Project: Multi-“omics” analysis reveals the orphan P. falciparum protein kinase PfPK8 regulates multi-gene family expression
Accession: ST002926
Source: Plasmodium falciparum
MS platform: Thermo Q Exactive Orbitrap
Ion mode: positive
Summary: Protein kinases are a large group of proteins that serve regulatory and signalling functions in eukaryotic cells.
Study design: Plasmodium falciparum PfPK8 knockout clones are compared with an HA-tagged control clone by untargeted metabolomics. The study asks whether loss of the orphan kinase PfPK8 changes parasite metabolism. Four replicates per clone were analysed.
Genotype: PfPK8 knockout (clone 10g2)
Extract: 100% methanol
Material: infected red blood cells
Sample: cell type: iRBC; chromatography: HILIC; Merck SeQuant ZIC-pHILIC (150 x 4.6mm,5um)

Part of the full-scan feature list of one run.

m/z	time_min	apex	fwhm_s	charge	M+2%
239.202	9.18	8.2e5	9	-	-
853.501	9.18	4.6e5	13	1	-
357.283	9.18	4.5e5	9	-	-
152.037	9.18	4.0e5	9	-	-
300.204	9.18	3.5e5	10	-	-
681.323	9.18	3.1e5	9	-	-
251.165	9.18	3.1e5	10	-	-
1103.672	9.18	3.0e5	6	-	-
348.755	9.18	1.2e5	9	-	-
239.151	9.20	1.1e6	15	-	-
936.412	9.20	2.5e5	7	-	-
265.179	9.20	1.4e5	6	-	-
175.108	9.23	3.1e5	7	-	-
855.578	9.23	2.1e5	11	-	-
243.105	9.23	1.5e5	12	-	-
284.164	9.24	2.6e5	22	-	-
90.633	9.24	1.4e5	14	-	-
499.242	9.24	1.4e5	6	-	-
246.145	9.24	1.3e5	6	-	-
239.007	9.29	7.5e5	6	-	-
1028.655	9.29	5.2e5	68	-	-
245.150	9.29	3.3e5	16	-	-
250.188	9.29	2.9e5	25	-	-
413.790	9.31	3.6e5	4	-	-
413.207	9.32	7.5e5	39	-	-
298.151	9.32	4.8e5	22	-	-
88.075	9.32	3.8e5	18	-	-
331.756	9.32	3.0e5	22	-	-
101.071	9.32	2.8e5	14	-	-
255.145	9.36	4.7e5	12	-	-
339.252	9.36	3.9e5	9	-	-
214.090	9.39	5.7e5	20	-	-
370.200	9.39	2.7e5	9	-	-
485.333	9.39	2.6e5	12	-	-
458.225	9.39	2.5e5	10	-	-
414.234	9.40	1.2e6	24	1	-
299.712	9.40	3.2e5	7	-	-
192.138	9.40	1.6e5	12	-	-
152.037	9.42	4.5e5	12	-	-
177.091	9.42	1.8e5	13	-	-
224.128	9.42	1.8e5	20	-	-
526.873	9.42	1.5e5	9	-	-
113.107	9.45	1.3e5	6	-	-
300.203	9.47	2.5e5	14	-	-
1194.733	9.47	1.7e5	9	-	-
87.839	9.47	1.6e5	26	-	-
493.243	9.48	3.5e5	10	-	-
198.148	9.48	1.5e5	7	-	-
652.333	9.51	6.2e5	18	-	-
219.097	9.53	6.4e5	5	-	-
279.159	9.53	5.0e5	6	-	-
343.176	9.53	1.5e5	17	-	-
158.154	9.55	1.3e5	13	-	-
477.280	9.56	1.4e6	4	-	-
239.014	9.56	8.6e5	16	-	-
340.216	9.58	4.4e5	10	-	-
402.267	9.58	4.3e5	11	-	-
1072.954	9.58	2.2e5	9	-	-
260.148	9.58	1.9e5	9	-	-
235.689	9.59	3.5e5	18	-	-
200.200	9.59	2.2e5	5	-	-
606.552	9.59	2.0e5	8	-	-
242.115	9.59	2.0e5	19	-	-
225.098	9.61	4.9e5	15	-	-
101.071	9.61	3.7e5	9	-	-
299.712	9.61	3.7e5	10	-	-
213.159	9.61	1.4e5	6	-	-
484.243	9.63	3.7e5	28	-	-
221.095	9.63	2.1e5	28	-	-
229.155	9.63	1.6e5	10	-	-
113.107	9.63	1.5e5	14	-	-
834.351	9.64	7.6e5	6	-	-
136.062	9.64	5.2e5	11	-	-
277.230	9.64	5.1e5	9	-	-
246.145	9.64	4.1e5	12	-	-
477.299	9.66	9.1e5	9	-	-
344.201	9.66	4.7e5	7	-	-
412.797	9.66	3.1e5	7	-	-
384.188	9.67	3.7e5	10	-	-
854.575	9.67	3.6e5	8	-	-
239.002	9.70	9.4e5	26	-	-
239.159	9.70	8.1e5	14	-	-
753.259	9.70	5.1e5	12	-	-
719.300	9.72	4.7e5	3	-	-
177.127	9.72	4.6e5	10	-	-
787.602	9.72	1.6e5	7	-	-
239.015	9.73	8.9e5	13	-	-
500.189	9.73	6.4e5	8	-	-
1073.448	9.73	2.2e5	5	-	-
977.381	9.73	2.1e5	11	-	-
319.140	9.75	4.8e5	20	-	-
717.524	9.75	2.3e5	12	-	-
130.966	9.75	1.8e5	9	-	-
99.092	9.77	1.1e6	43	-	-
738.287	9.77	7.6e5	23	-	-
356.255	9.77	5.7e5	9	-	-
834.854	9.77	5.4e5	22	-	-
982.651	9.77	4.0e5	16	-	-
131.118	9.77	3.8e5	10	-	-
692.521	9.77	3.7e5	19	-	-
